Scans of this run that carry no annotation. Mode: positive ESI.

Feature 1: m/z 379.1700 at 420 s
ion 363.303: 3
ion 361.167: 3
ion 361.042: 4
ion 309.263: 3
ion 305.006: 3
ion 301.081: 3
ion 290.295: 3
ion 284.888: 8
ion 281.087: 5
ion 256.819: 4
ion 254.845: 3
ion 244.108: 6
ion 243.093: 4
ion 221.120: 25
ion 164.925: 3
ion 120.054: 10
ion 119.105: 3
ion 119.050: 100

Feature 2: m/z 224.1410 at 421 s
ion 182.961: 3
ion 166.060: 13
ion 165.055: 100
ion 142.979: 3
ion 138.970: 4
ion 137.964: 3
ion 122.067: 3
ion 121.066: 29
ion 119.049: 7
ion 101.950: 15
ion 100.111: 4
ion 94.072: 2
ion 93.070: 33
ion 91.054: 2
ion 83.085: 3
ion 79.055: 4
ion 58.065: 4

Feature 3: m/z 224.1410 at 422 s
ion 182.966: 3
ion 171.057: 3
ion 166.057: 7
ion 165.055: 100
ion 143.119: 5
ion 138.971: 3
ion 137.961: 2
ion 122.070: 3
ion 121.066: 28
ion 119.050: 3
ion 101.951: 17
ion 100.112: 3
ion 93.070: 34
ion 91.056: 2
ion 79.055: 8

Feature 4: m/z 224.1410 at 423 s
ion 182.964: 2
ion 166.059: 11
ion 165.056: 100
ion 138.965: 3
ion 137.965: 2
ion 122.070: 3
ion 121.066: 20
ion 119.051: 3
ion 101.950: 15
ion 100.112: 5
ion 99.970: 3
ion 94.077: 2
ion 93.070: 30
ion 91.057: 3
ion 79.056: 7
ion 60.082: 3
ion 58.067: 3

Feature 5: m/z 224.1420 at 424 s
ion 208.171: 2
ion 166.058: 11
ion 165.055: 100
ion 144.139: 3
ion 142.975: 2
ion 141.935: 2
ion 138.971: 2
ion 122.071: 3
ion 121.065: 35
ion 119.051: 5
ion 101.950: 24
ion 100.114: 4
ion 94.074: 3
ion 93.071: 48
ion 91.054: 2
ion 80.057: 2
ion 79.053: 9
ion 58.065: 3

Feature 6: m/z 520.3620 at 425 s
ion 504.335: 2
ion 503.333: 8
ion 502.330: 24
ion 337.278: 3
ion 258.111: 4
ion 185.077: 4
ion 184.074: 100
ion 105.112: 4
ion 104.108: 60

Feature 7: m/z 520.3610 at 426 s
ion 503.332: 9
ion 502.330: 27
ion 337.276: 2
ion 258.116: 2
ion 185.076: 6
ion 184.074: 100
ion 105.110: 7
ion 104.107: 64
ion 86.097: 4

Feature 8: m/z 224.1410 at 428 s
ion 166.059: 9
ion 165.055: 100
ion 143.123: 2
ion 142.975: 5
ion 138.970: 2
ion 137.965: 3
ion 122.065: 3
ion 121.065: 32
ion 119.052: 6
ion 101.950: 16
ion 100.114: 5
ion 94.072: 3
ion 93.071: 41
ion 83.086: 2
ion 79.055: 7
ion 58.064: 3

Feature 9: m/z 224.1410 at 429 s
ion 182.962: 2
ion 166.058: 9
ion 165.055: 100
ion 137.965: 3
ion 121.065: 28
ion 119.051: 3
ion 101.951: 10
ion 100.113: 5
ion 99.969: 2
ion 93.071: 28
ion 79.055: 8

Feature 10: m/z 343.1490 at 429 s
ion 322.962: 4
ion 301.117: 4
ion 283.280: 6
ion 283.257: 15
ion 267.103: 6
ion 267.068: 5
ion 255.227: 13
ion 243.247: 5
ion 241.236: 28
ion 240.233: 100
ion 222.975: 4
ion 215.948: 4
ion 211.203: 13
ion 158.154: 6
ion 151.037: 4
ion 106.086: 10
ion 105.035: 5
ion 88.076: 32

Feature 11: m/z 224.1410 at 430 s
ion 182.961: 4
ion 166.058: 9
ion 165.055: 100
ion 141.933: 3
ion 138.972: 3
ion 122.071: 3
ion 121.065: 28
ion 119.050: 3
ion 101.950: 14
ion 100.113: 4
ion 99.970: 4
ion 93.070: 39
ion 79.055: 6
ion 58.065: 4

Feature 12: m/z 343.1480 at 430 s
ion 298.306: 4
ion 297.302: 7
ion 284.270: 6
ion 283.264: 24
ion 267.063: 7
ion 264.004: 4
ion 263.992: 5
ion 254.254: 5
ion 241.235: 18
ion 240.231: 100
ion 222.977: 11
ion 220.882: 9
ion 211.214: 9
ion 208.089: 4
ion 164.987: 4
ion 153.022: 5
ion 106.088: 20
ion 88.077: 35

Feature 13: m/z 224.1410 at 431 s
ion 166.057: 11
ion 165.055: 100
ion 143.123: 2
ion 141.938: 3
ion 138.974: 4
ion 122.069: 5
ion 121.065: 35
ion 119.051: 5
ion 101.949: 14
ion 100.119: 3
ion 100.111: 6
ion 99.970: 3
ion 94.075: 3
ion 93.070: 33
ion 91.052: 3
ion 79.053: 9
ion 60.080: 4
ion 58.064: 5

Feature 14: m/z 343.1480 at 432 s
ion 337.116: 12
ion 303.048: 8
ion 302.181: 7
ion 283.349: 8
ion 283.265: 36
ion 254.247: 14
ion 241.248: 19
ion 240.236: 100
ion 237.108: 6
ion 235.092: 6
ion 222.969: 8
ion 207.097: 6
ion 174.099: 6
ion 158.049: 12
ion 148.988: 8
ion 106.087: 47
ion 88.079: 28
ion 88.070: 19

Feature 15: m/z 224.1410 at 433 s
ion 166.058: 7
ion 165.055: 100
ion 141.936: 2
ion 138.973: 4
ion 137.966: 3
ion 122.070: 3
ion 121.065: 26
ion 119.048: 4
ion 101.951: 12
ion 100.113: 7
ion 99.970: 3
ion 93.070: 29
ion 91.053: 3
ion 79.055: 9
ion 60.081: 3
ion 58.065: 3

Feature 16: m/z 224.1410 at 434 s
ion 166.059: 6
ion 165.055: 100
ion 142.977: 2
ion 141.934: 2
ion 138.972: 4
ion 122.068: 6
ion 121.065: 38
ion 120.056: 3
ion 119.051: 7
ion 101.951: 14
ion 100.113: 6
ion 99.965: 2
ion 94.073: 3
ion 93.070: 35
ion 91.054: 3
ion 79.055: 6
ion 58.065: 4

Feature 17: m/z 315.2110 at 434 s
ion 270.194: 4
ion 269.187: 16
ion 251.181: 3
ion 234.909: 14
ion 227.178: 3
ion 227.143: 7
ion 216.899: 3
ion 213.127: 3
ion 199.111: 8
ion 188.116: 14
ion 187.112: 100
ion 136.931: 13

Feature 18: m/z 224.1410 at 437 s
ion 182.962: 3
ion 166.059: 9
ion 165.055: 100
ion 138.973: 2
ion 137.962: 3
ion 121.066: 28
ion 119.051: 5
ion 101.965: 2
ion 101.951: 11
ion 100.115: 4
ion 98.959: 3
ion 94.076: 4
ion 93.070: 43
ion 79.054: 9
ion 60.080: 3
ion 58.065: 3

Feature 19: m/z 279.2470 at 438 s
ion 261.218: 11
ion 243.208: 12
ion 223.170: 12
ion 201.047: 12
ion 197.925: 25
ion 161.137: 11
ion 145.101: 11
ion 137.134: 17
ion 135.116: 9
ion 123.118: 60
ion 121.105: 8
ion 110.110: 8
ion 109.102: 88
ion 107.087: 10
ion 97.102: 11
ion 95.087: 100
ion 81.070: 57
ion 67.054: 20

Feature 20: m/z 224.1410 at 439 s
ion 182.965: 3
ion 166.060: 7
ion 165.055: 100
ion 141.937: 3
ion 138.971: 3
ion 122.068: 5
ion 121.065: 26
ion 119.051: 5
ion 110.057: 2
ion 109.103: 2
ion 102.928: 3
ion 101.950: 16
ion 100.113: 3
ion 99.971: 2
ion 94.071: 5
ion 93.070: 37
ion 79.054: 8
ion 58.065: 4

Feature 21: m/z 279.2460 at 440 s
ion 262.223: 16
ion 261.223: 21
ion 201.046: 35
ion 197.928: 100
ion 195.922: 21
ion 177.921: 13
ion 170.163: 12
ion 156.900: 11
ion 156.891: 34
ion 145.102: 44
ion 137.134: 25
ion 135.116: 11
ion 123.115: 24
ion 109.101: 37
ion 99.046: 22
ion 95.085: 44
ion 81.071: 15
ion 67.055: 16

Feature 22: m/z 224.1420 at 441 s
ion 182.964: 3
ion 166.059: 9
ion 165.056: 100
ion 142.977: 4
ion 137.964: 4
ion 121.065: 21
ion 119.050: 6
ion 101.951: 16
ion 100.112: 4
ion 99.970: 3
ion 94.076: 2
ion 93.070: 26
ion 91.055: 3
ion 83.086: 2
ion 79.055: 10
ion 60.081: 4

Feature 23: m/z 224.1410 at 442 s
ion 182.959: 4
ion 166.059: 6
ion 165.055: 100
ion 142.980: 2
ion 141.937: 2
ion 137.968: 2
ion 121.065: 35
ion 101.951: 13
ion 100.115: 3
ion 100.107: 3
ion 99.970: 5
ion 93.070: 27
ion 91.056: 4
ion 79.056: 7
ion 60.080: 2

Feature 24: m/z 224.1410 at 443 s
ion 191.178: 3
ion 182.961: 3
ion 166.057: 15
ion 165.055: 100
ion 142.978: 3
ion 141.937: 3
ion 121.066: 40
ion 119.045: 3
ion 102.925: 4
ion 101.950: 18
ion 100.112: 9
ion 99.971: 3
ion 95.084: 3
ion 94.072: 5
ion 93.070: 36
ion 79.055: 9
ion 60.083: 3
ion 58.064: 7

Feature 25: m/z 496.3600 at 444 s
ion 479.334: 8
ion 478.329: 30
ion 313.275: 2
ion 258.109: 4
ion 185.079: 5
ion 184.074: 100
ion 105.110: 2
ion 104.107: 68

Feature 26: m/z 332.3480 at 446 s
ion 252.881: 18
ion 241.274: 15
ion 240.269: 100
ion 234.872: 6
ion 92.059: 5
ion 91.055: 37

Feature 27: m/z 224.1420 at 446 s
ion 191.179: 2
ion 182.963: 2
ion 166.059: 10
ion 165.056: 100
ion 142.976: 3
ion 137.966: 2
ion 121.066: 31
ion 102.927: 2
ion 101.951: 13
ion 100.112: 5
ion 99.970: 3
ion 94.072: 2
ion 93.070: 35
ion 91.053: 2
ion 79.056: 6
ion 60.080: 4
ion 58.067: 2

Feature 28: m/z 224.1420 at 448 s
ion 182.959: 2
ion 167.063: 3
ion 166.059: 14
ion 165.055: 100
ion 138.974: 2
ion 123.077: 2
ion 121.066: 33
ion 119.049: 7
ion 102.928: 3
ion 101.950: 20
ion 100.114: 6
ion 99.970: 4
ion 93.071: 43
ion 83.085: 2
ion 79.055: 15
ion 77.038: 2
ion 60.082: 3
ion 58.066: 5

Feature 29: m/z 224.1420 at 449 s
ion 182.959: 3
ion 166.059: 9
ion 165.055: 100
ion 141.933: 3
ion 138.970: 2
ion 121.066: 28
ion 119.051: 2
ion 101.949: 13
ion 100.115: 7
ion 94.075: 3
ion 93.070: 31
ion 91.055: 3
ion 79.055: 7
ion 60.079: 3

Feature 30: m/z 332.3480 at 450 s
ion 252.882: 20
ion 241.272: 17
ion 240.268: 100
ion 234.875: 4
ion 92.060: 7
ion 91.055: 53
ion 58.066: 5

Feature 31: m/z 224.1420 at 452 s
ion 182.965: 3
ion 166.059: 10
ion 165.056: 100
ion 142.976: 2
ion 122.070: 3
ion 121.066: 29
ion 119.050: 2
ion 101.950: 9
ion 100.112: 4
ion 99.970: 2
ion 94.075: 3
ion 93.070: 33
ion 91.055: 5
ion 79.055: 6
ion 60.082: 2
ion 58.065: 2

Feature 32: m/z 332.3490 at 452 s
ion 293.208: 7
ion 252.882: 27
ion 241.272: 19
ion 240.269: 100
ion 234.865: 10
ion 91.054: 45

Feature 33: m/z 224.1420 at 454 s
ion 182.964: 4
ion 166.060: 13
ion 165.055: 100
ion 143.958: 2
ion 138.973: 2
ion 122.071: 3
ion 121.065: 31
ion 119.052: 3
ion 101.950: 10
ion 100.114: 4
ion 99.971: 2
ion 93.070: 31
ion 91.056: 4
ion 79.054: 9
ion 60.082: 4
ion 58.064: 2

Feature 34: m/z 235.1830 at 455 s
ion 219.137: 4
ion 197.926: 9
ion 195.930: 16
ion 195.089: 12
ion 180.111: 18
ion 179.108: 100
ion 177.922: 7
ion 154.904: 8
ion 57.069: 4

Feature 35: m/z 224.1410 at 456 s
ion 182.958: 3
ion 166.059: 11
ion 165.055: 100
ion 143.122: 3
ion 138.970: 3
ion 137.964: 6
ion 122.065: 3
ion 121.067: 26
ion 119.051: 7
ion 102.924: 3
ion 101.951: 12
ion 100.112: 8
ion 99.971: 3
ion 94.077: 2
ion 93.071: 31
ion 81.069: 3
ion 79.055: 9
ion 58.066: 8

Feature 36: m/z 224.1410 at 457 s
ion 166.059: 13
ion 165.055: 100
ion 142.981: 3
ion 141.935: 3
ion 140.921: 2
ion 137.963: 3
ion 122.062: 5
ion 121.066: 29
ion 119.047: 4
ion 101.950: 22
ion 100.112: 4
ion 99.971: 3
ion 97.947: 2
ion 93.070: 36
ion 91.055: 3
ion 79.053: 9
ion 60.082: 5
ion 58.065: 4

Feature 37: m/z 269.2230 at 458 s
ion 253.222: 29
ion 253.208: 41
ion 235.206: 76
ion 230.139: 39
ion 228.242: 37
ion 224.167: 31
ion 213.087: 27
ion 149.063: 23
ion 125.095: 36
ion 113.095: 76
ion 111.116: 69
ion 109.106: 44
ion 107.089: 49
ion 105.071: 31
ion 95.086: 100
ion 83.085: 56
ion 81.069: 37
ion 69.072: 57

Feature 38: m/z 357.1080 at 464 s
ion 319.228: 100
ion 319.089: 30
ion 317.214: 27
ion 316.926: 22
ion 313.130: 37
ion 297.292: 44
ion 296.291: 38
ion 273.194: 36
ion 257.178: 26
ion 255.129: 24
ion 247.254: 26
ion 236.861: 35
ion 204.089: 22
ion 155.120: 26
ion 136.112: 24
ion 102.054: 21
ion 88.078: 22
ion 81.074: 29

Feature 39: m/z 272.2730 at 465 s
ion 256.232: 9
ion 255.274: 2
ion 255.232: 100
ion 254.250: 26
ion 212.142: 2
ion 211.204: 8
ion 193.904: 3
ion 192.930: 2
ion 136.926: 2
ion 111.118: 3
ion 109.102: 4
ion 109.033: 2
ion 95.087: 13
ion 85.101: 2
ion 81.072: 10
ion 71.088: 4
ion 67.055: 2
ion 62.060: 76

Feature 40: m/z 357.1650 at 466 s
ion 357.163: 100
ion 323.191: 38
ion 319.227: 36
ion 317.194: 48
ion 317.162: 61
ion 312.260: 39
ion 294.250: 32
ion 251.239: 31
ion 236.863: 72
ion 206.991: 44
ion 192.894: 56
ion 159.202: 30
ion 145.102: 36
ion 136.940: 30
ion 136.080: 29
ion 96.093: 31
ion 95.090: 51
ion 93.071: 35

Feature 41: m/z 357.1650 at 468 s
ion 344.049: 26
ion 319.230: 39
ion 318.930: 30
ion 318.244: 33
ion 317.228: 38
ion 317.206: 100
ion 316.944: 36
ion 316.131: 26
ion 311.044: 31
ion 303.088: 41
ion 249.136: 28
ion 248.257: 36
ion 234.908: 39
ion 234.855: 34
ion 230.148: 51
ion 216.890: 26
ion 204.103: 38
ion 119.089: 56

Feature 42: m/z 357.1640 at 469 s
ion 319.222: 25
ion 318.211: 21
ion 317.207: 100
ion 311.274: 20
ion 297.294: 25
ion 277.903: 22
ion 276.861: 22
ion 269.206: 29
ion 267.067: 21
ion 263.224: 43
ion 234.906: 65
ion 219.177: 20
ion 218.199: 20
ion 217.201: 22
ion 217.119: 21
ion 216.907: 21
ion 172.050: 20
ion 129.053: 28

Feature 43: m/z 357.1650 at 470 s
ion 320.237: 44
ion 319.229: 57
ion 317.257: 30
ion 317.218: 100
ion 317.206: 72
ion 317.169: 46
ion 316.201: 39
ion 275.145: 37
ion 236.857: 94
ion 234.909: 41
ion 221.153: 30
ion 190.126: 31
ion 177.084: 31
ion 123.120: 32
ion 106.068: 40
ion 95.078: 30
ion 81.070: 45
ion 70.071: 45

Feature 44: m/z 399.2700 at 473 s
ion 359.150: 4
ion 358.148: 8
ion 357.146: 21
ion 300.169: 6
ion 299.161: 55
ion 296.294: 4
ion 283.263: 4
ion 243.102: 4
ion 225.087: 3
ion 200.077: 10
ion 199.074: 100
ion 143.010: 13
ion 125.000: 3
ion 102.101: 3
ion 101.096: 20
ion 98.986: 4
ion 83.085: 13
ion 57.067: 4

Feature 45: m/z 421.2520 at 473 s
ion 341.175: 15
ion 322.147: 14
ion 321.144: 100
ion 241.191: 3
ion 221.055: 21
ion 203.044: 5
ion 146.982: 31

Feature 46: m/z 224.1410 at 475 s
ion 182.960: 3
ion 166.057: 11
ion 165.055: 100
ion 141.937: 2
ion 137.961: 2
ion 122.068: 4
ion 121.065: 29
ion 119.049: 3
ion 101.951: 4
ion 100.113: 3
ion 99.969: 4
ion 93.070: 33
ion 79.055: 8
ion 77.038: 3
ion 60.081: 2
ion 58.065: 4

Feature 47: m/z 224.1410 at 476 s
ion 166.058: 8
ion 165.055: 100
ion 165.029: 2
ion 121.065: 26
ion 119.047: 3
ion 101.949: 8
ion 100.112: 4
ion 99.970: 3
ion 98.962: 3
ion 94.073: 3
ion 93.071: 34
ion 79.054: 8
ion 60.081: 4

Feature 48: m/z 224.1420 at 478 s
ion 166.060: 8
ion 165.055: 100
ion 162.063: 2
ion 141.938: 4
ion 137.966: 2
ion 122.069: 3
ion 121.066: 24
ion 119.051: 5
ion 101.951: 9
ion 100.113: 8
ion 99.969: 5
ion 93.071: 38
ion 91.053: 6
ion 79.054: 8

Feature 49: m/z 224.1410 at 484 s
ion 166.059: 8
ion 165.055: 100
ion 143.117: 3
ion 141.938: 2
ion 138.974: 2
ion 137.963: 2
ion 122.067: 7
ion 121.065: 31
ion 119.050: 4
ion 101.950: 8
ion 100.112: 7
ion 99.971: 3
ion 94.073: 3
ion 93.071: 31
ion 91.056: 5
ion 79.055: 6
ion 60.081: 4
ion 58.065: 3

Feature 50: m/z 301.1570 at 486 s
ion 285.164: 21
ion 263.207: 21
ion 261.177: 21
ion 260.238: 21
ion 254.173: 28
ion 245.076: 41
ion 244.893: 34
ion 243.111: 21
ion 240.236: 66
ion 223.117: 26
ion 222.168: 22
ion 218.925: 42
ion 212.239: 100
ion 203.095: 50
ion 200.927: 44
ion 165.978: 58
ion 105.035: 38
ion 91.058: 38

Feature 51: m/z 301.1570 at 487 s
ion 286.173: 28
ion 285.174: 23
ion 283.262: 16
ion 262.055: 15
ion 240.229: 61
ion 221.009: 15
ion 212.241: 73
ion 204.091: 33
ion 203.091: 100
ion 197.117: 15
ion 194.113: 14
ion 165.993: 14
ion 165.980: 15
ion 136.935: 18
ion 135.080: 15
ion 121.012: 85
ion 91.055: 33
ion 90.033: 14

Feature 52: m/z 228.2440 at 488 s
ion 130.122: 9
ion 116.107: 21
ion 102.091: 61
ion 100.077: 11
ion 88.076: 100
ion 74.061: 8

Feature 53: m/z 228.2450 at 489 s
ion 130.124: 15
ion 116.104: 22
ion 102.091: 65
ion 88.076: 100

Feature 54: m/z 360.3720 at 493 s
ion 321.240: 16
ion 319.220: 14
ion 319.150: 10
ion 279.154: 9
ion 269.302: 12
ion 268.301: 100
ion 259.153: 8
ion 164.931: 7
ion 130.019: 7
ion 124.944: 7
ion 91.055: 61

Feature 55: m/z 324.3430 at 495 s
ion 284.296: 92
ion 85.101: 100

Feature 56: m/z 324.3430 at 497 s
ion 285.240: 29
ion 284.293: 100
ion 284.268: 27
ion 151.148: 24
ion 111.118: 25
ion 85.105: 32
ion 81.069: 35

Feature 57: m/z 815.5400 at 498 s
ion 313.275: 34
ion 259.212: 27
ion 184.073: 100

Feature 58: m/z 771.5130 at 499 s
ion 303.050: 100

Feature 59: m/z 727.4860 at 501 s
ion 177.114: 100

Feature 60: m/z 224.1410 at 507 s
ion 182.953: 2
ion 166.060: 13
ion 165.055: 100
ion 138.968: 4
ion 137.965: 4
ion 122.074: 3
ion 122.065: 3
ion 121.065: 26
ion 101.949: 4
ion 100.111: 6
ion 93.071: 32
ion 91.054: 4
ion 79.055: 9

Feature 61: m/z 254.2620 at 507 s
ion 237.221: 98
ion 219.211: 100
ion 163.150: 19
ion 149.134: 20
ion 135.117: 34
ion 128.109: 32
ion 123.118: 28
ion 121.101: 38
ion 114.092: 29
ion 111.117: 24
ion 111.078: 21
ion 109.100: 30
ion 100.076: 32
ion 97.101: 67
ion 95.086: 29
ion 83.086: 65
ion 81.071: 25
ion 69.070: 35

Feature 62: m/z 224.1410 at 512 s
ion 166.057: 9
ion 165.055: 100
ion 138.974: 2
ion 137.966: 3
ion 121.065: 36
ion 119.050: 4
ion 101.950: 3
ion 100.111: 3
ion 99.972: 3
ion 93.071: 27
ion 91.057: 4
ion 79.055: 13
ion 77.038: 2
ion 60.079: 3

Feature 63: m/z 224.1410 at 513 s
ion 182.965: 3
ion 166.060: 9
ion 165.077: 3
ion 165.055: 100
ion 141.936: 2
ion 137.964: 2
ion 122.068: 6
ion 121.065: 27
ion 119.049: 8
ion 101.950: 5
ion 100.113: 10
ion 100.103: 2
ion 99.970: 3
ion 93.069: 44
ion 79.054: 9
ion 77.039: 4
ion 60.081: 2
ion 58.066: 3

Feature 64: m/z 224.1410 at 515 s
ion 166.059: 10
ion 165.055: 100
ion 138.974: 3
ion 122.073: 2
ion 122.065: 3
ion 121.065: 33
ion 119.048: 4
ion 101.952: 3
ion 100.113: 5
ion 99.971: 3
ion 94.076: 3
ion 93.070: 36
ion 91.052: 2
ion 79.054: 10
ion 60.081: 3
ion 58.065: 3

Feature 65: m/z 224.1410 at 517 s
ion 166.060: 9
ion 165.054: 100
ion 141.936: 2
ion 138.977: 3
ion 121.065: 41
ion 119.052: 5
ion 101.948: 5
ion 100.112: 6
ion 99.973: 3
ion 95.084: 3
ion 93.070: 40
ion 91.055: 3
ion 79.055: 8
ion 60.081: 3
ion 58.065: 5

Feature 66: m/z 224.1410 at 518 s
ion 166.058: 5
ion 165.056: 100
ion 121.066: 25
ion 119.049: 5
ion 101.967: 2
ion 101.949: 4
ion 100.112: 7
ion 94.074: 3
ion 93.070: 33
ion 79.055: 6
ion 58.065: 8

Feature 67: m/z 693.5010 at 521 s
ion 632.392: 12
ion 615.042: 14
ion 597.474: 21
ion 499.375: 18
ion 482.368: 19
ion 481.378: 27
ion 481.362: 29
ion 417.754: 26
ion 371.161: 100
ion 325.194: 10
ion 289.267: 22
ion 221.142: 12
ion 185.074: 13
ion 133.086: 13
ion 124.091: 14

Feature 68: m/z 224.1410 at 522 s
ion 166.061: 9
ion 165.055: 100
ion 137.967: 3
ion 121.065: 27
ion 119.050: 3
ion 101.950: 5
ion 100.111: 8
ion 93.071: 26
ion 91.055: 3
ion 79.055: 6

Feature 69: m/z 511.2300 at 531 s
ion 372.165: 73
ion 371.163: 100

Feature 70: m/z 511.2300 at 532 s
ion 372.170: 77
ion 371.162: 100

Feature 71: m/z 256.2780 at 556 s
ion 136.932: 17
ion 116.107: 24
ion 111.118: 16
ion 102.093: 70
ion 88.077: 100
ion 83.049: 16
ion 57.069: 20

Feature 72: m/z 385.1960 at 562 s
ion 368.306: 22
ion 343.134: 28
ion 339.088: 16
ion 326.331: 19
ion 324.326: 100
ion 263.304: 22
ion 262.908: 21
ion 189.164: 19
ion 180.901: 16
ion 164.929: 33
ion 161.032: 23
ion 151.037: 20
ion 124.961: 19
ion 105.069: 52
ion 83.082: 21

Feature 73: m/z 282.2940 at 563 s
ion 265.252: 76
ion 248.247: 22
ion 247.242: 100
ion 177.165: 17
ion 163.148: 24
ion 149.133: 27
ion 135.117: 42
ion 128.107: 26
ion 121.102: 28
ion 114.091: 21
ion 111.117: 35
ion 109.102: 29
ion 100.077: 19
ion 97.102: 51
ion 95.086: 33
ion 83.086: 36
ion 81.071: 20
ion 69.070: 20

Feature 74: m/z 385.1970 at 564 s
ion 369.276: 17
ion 368.385: 40
ion 368.308: 16
ion 366.339: 19
ion 351.863: 13
ion 345.252: 15
ion 344.140: 23
ion 343.140: 14
ion 325.326: 52
ion 324.325: 100
ion 322.844: 14
ion 296.331: 16
ion 246.932: 19
ion 238.067: 22
ion 164.935: 22
ion 105.069: 42
ion 95.085: 19
ion 81.070: 15

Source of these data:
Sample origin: Camellia sinensis
Study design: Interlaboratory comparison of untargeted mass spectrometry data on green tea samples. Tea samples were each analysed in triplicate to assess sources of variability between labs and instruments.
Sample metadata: material: green tea
Data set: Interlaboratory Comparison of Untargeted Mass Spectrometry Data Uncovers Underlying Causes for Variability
